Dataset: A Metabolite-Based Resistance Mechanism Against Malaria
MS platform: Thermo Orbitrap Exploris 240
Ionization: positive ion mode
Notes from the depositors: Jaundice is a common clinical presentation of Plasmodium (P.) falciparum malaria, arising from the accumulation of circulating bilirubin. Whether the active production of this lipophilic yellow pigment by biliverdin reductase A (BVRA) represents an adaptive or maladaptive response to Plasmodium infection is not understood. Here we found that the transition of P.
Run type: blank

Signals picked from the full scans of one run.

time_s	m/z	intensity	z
45	725.5169	8.0e4	2
45	737.5695	7.9e4	-
45	322.2946	7.8e4	-
45	189.1117	7.3e4	-
45	231.1587	6.5e4	-
45	277.1793	6.4e4	-
45	174.9564	6.3e4	-
45	731.6177	6.2e4	-
45	373.3101	6.2e4	-
45	371.2551	6.0e4	-
45	282.2786	6.0e4	-
45	396.3310	5.4e4	-
45	425.2217	5.3e4	-
45	392.3363	5.3e4	-
45	328.3204	4.5e4	-
45	175.9542	4.5e4	-
45	267.1715	3.9e4	-
45	338.3411	3.9e4	-
45	330.2632	3.1e4	-
45	289.2731	2.8e4	-
45	353.1951	2.8e4	-
46	296.2578	1.2e5	-
46	703.5861	1.1e5	-
46	364.3050	1.0e5	-
46	476.3208	9.4e4	-
46	732.5451	9.3e4	-
46	455.3336	9.0e4	-
46	298.2734	8.6e4	-
46	280.2630	8.6e4	-
46	60.9411	8.6e4	-
46	432.2945	8.4e4	-
46	64.7316	8.3e4	-
46	558.4197	7.8e4	-
46	352.3052	7.7e4	-
46	546.3409	7.5e4	-
46	501.2837	7.5e4	-
46	418.3519	7.4e4	-
46	294.2422	7.3e4	-
46	305.2680	7.1e4	-
46	291.2524	6.7e4	-
